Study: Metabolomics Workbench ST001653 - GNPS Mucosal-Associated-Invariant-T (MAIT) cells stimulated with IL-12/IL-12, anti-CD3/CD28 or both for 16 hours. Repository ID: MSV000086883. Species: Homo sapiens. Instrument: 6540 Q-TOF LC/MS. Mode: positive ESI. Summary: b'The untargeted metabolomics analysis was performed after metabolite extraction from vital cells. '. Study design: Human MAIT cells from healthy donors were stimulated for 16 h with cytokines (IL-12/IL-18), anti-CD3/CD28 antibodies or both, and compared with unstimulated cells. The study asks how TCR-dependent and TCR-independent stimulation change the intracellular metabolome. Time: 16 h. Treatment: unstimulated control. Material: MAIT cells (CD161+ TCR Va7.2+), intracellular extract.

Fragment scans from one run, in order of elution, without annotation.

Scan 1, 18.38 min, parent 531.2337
top, >50%: 531.234
mid, 5-20%: 89.059
low, <5%: 101.057; 131.068; 133.085; 158.091; 163.070; 165.103; 288.923; 310.666; 316.118; 447.732; 491.764; 498.787

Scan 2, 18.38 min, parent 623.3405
top, >50%: 623.341
mid, 5-20%: 285.985
low, <5%: 89.060; 214.079; 226.949; 240.053; 362.191; 468.247; 499.232; 563.326; 565.287; 565.378; 595.363; 599.816

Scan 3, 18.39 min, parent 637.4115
top, >50%: 637.412
low, <5%: 101.062; 132.972; 163.145; 228.125; 296.973; 365.062; 503.782; 504.973; 587.291; 591.385; 594.360; 607.106; 625.356

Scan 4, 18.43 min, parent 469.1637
top, >50%: 73.029; 82.942; 89.059; 90.976; 171.136; 175.937; 367.188; 469.160
high, 20-50%: 85.026; 133.085; 156.136; 352.212; 450.912; 454.220

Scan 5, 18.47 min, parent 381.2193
top, >50%: 381.216
high, 20-50%: 193.035
mid, 5-20%: 60.081; 93.073; 139.077; 140.957; 171.138; 173.144; 179.101; 207.134; 248.894; 249.182; 307.179; 349.161

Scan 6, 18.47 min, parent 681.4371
top, >50%: 681.436
mid, 5-20%: 415.227; 458.751; 618.337
low, <5%: 80.946; 169.079; 357.036; 362.849; 393.249; 411.223; 418.874; 429.779; 647.293; 659.647

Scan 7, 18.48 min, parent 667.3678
top, >50%: 667.363
mid, 5-20%: 90.976; 195.097
low, <5%: 149.018; 183.098; 303.158; 319.185; 409.037; 456.955; 600.671; 607.356; 608.041; 623.328; 646.365

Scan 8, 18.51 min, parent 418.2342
top, >50%: 376.183; 403.209
high, 20-50%: 110.028; 111.041; 127.036; 169.046; 170.050; 172.137; 200.066; 334.137; 375.176; 377.188
mid, 5-20%: 109.026; 277.076

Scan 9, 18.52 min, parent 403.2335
top, >50%: 403.236
mid, 5-20%: 80.947; 116.077; 234.116; 237.143; 360.319
low, <5%: 71.087; 145.121; 220.946; 278.170; 291.148; 335.180; 357.194; 387.254

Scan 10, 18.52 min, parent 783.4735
top, >50%: 783.471
low, <5%: 82.946; 226.952; 252.870; 261.133; 374.871; 379.165; 398.891; 533.181; 657.254; 658.804; 679.928; 694.765; 754.561

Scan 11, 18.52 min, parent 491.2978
top, >50%: 491.299
mid, 5-20%: 83.051; 89.058; 173.054; 220.933; 247.127; 288.921; 477.934
low, <5%: 80.949; 358.852; 400.229; 411.215; 440.747; 476.228

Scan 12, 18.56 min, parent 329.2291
top, >50%: 329.229
mid, 5-20%: 77.040; 88.073; 111.043; 267.097; 299.164
low, <5%: 90.977; 93.079; 106.084; 109.065; 130.047; 141.100; 166.006; 289.155
